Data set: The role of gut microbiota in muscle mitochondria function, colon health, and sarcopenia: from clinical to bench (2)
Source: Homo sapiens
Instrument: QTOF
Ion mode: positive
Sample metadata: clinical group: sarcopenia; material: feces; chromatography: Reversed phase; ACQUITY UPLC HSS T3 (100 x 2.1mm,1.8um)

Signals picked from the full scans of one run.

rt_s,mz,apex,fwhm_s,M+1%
367,489.245,2.5e3,3,30
372,301.155,9.6e3,3,22
373,227.126,1.2e5,4,6
373,87.044,5.0e4,5,3
373,205.143,1.1e4,6,8
373,333.181,1.1e4,3,16
373,303.111,2.1e3,4,-
373,243.099,1.7e3,5,-
375,302.175,3.3e3,2,19
378,274.275,1.6e5,3,11
382,318.301,5.5e4,3,13
386,362.326,5.5e3,4,19
389,418.213,1.6e4,4,21
390,589.301,1.3e4,4,30
390,591.317,1.6e4,4,23
393,350.115,2.5e3,3,17
395,420.228,8.2e3,3,22
395,343.295,4.5e3,3,17
395,461.410,1.9e3,3,30
398,423.321,2.2e3,3,27
398,445.303,1.7e3,3,-
398,228.196,9.1e3,7,14
398,250.178,5.0e3,7,13
406,511.339,5.3e3,3,24
406,435.325,2.0e3,3,25
406,453.336,1.9e3,3,32
412,185.115,2.5e3,56,-
412,292.235,3.4e4,3,16
415,284.165,6.7e3,3,17
415,277.180,1.8e3,3,-
418,439.357,4.2e3,3,28
419,261.139,5.1e3,3,24
426,615.314,2.5e3,4,35
429,619.345,4.3e3,3,30
429,451.162,2.5e3,3,20
430,595.349,5.7e4,4,26
431,617.330,4.1e3,7,-
431,593.333,5.7e4,4,26
433,591.318,3.9e4,3,25
433,615.314,3.6e3,3,29
434,413.266,1.1e4,3,18
434,391.284,7.6e3,3,21
434,803.540,4.0e3,3,41
434,302.306,4.2e4,3,12
437,346.332,1.0e4,3,18
437,443.288,2.5e3,3,27
439,369.347,4.3e3,4,21
441,415.212,6.4e3,3,21
443,421.331,1.7e3,4,28
443,443.310,1.6e3,2,-
444,443.289,3.2e3,2,25
444,421.306,2.4e3,3,28
444,403.295,1.7e3,3,28
448,357.279,1.2e4,3,17
452,625.358,2.6e3,3,37
453,357.279,2.4e3,3,-
455,393.287,1.8e5,3,14
455,376.260,6.1e4,3,15
455,398.242,5.7e4,3,15
455,773.493,2.1e4,2,31
455,414.215,3.0e3,4,26
455,751.510,2.2e3,2,43
459,803.545,3.5e5,3,53
459,391.285,1.6e5,4,18
459,798.588,4.2e4,4,41
459,413.267,3.7e4,4,17
459,819.516,2.8e4,3,37
459,373.274,2.4e4,4,18
459,429.240,1.2e4,3,18
459,355.263,8.7e3,4,22
459,408.310,3.0e3,4,24
459,309.258,1.7e3,4,32
461,888.519,1.4e4,3,37
463,827.468,3.1e3,3,43
464,415.212,1.1e5,3,16
464,432.239,6.5e4,3,16
464,437.194,3.0e4,3,16
464,453.167,7.7e3,3,18
464,119.085,6.6e3,3,8
464,281.139,2.5e3,3,16
464,851.395,2.3e3,2,44
464,135.081,1.9e3,3,-
468,799.511,3.7e4,3,38
468,406.295,1.4e4,3,19
468,411.250,6.5e3,3,23
468,389.269,4.6e3,3,25
468,371.258,3.1e3,3,22
468,427.224,2.0e3,3,-
471,495.343,2.5e3,3,26
472,480.212,2.1e3,3,50
473,98.975,7.8e3,35,-
475,87.044,2.1e3,35,-
476,504.368,2.0e3,3,32
477,415.212,9.6e3,3,22
478,437.193,3.7e3,3,26
479,511.339,2.1e3,21,38
480,440.276,1.7e3,5,18
481,503.420,2.7e3,3,29
484,335.219,2.9e3,3,21
484,295.227,1.9e3,4,-
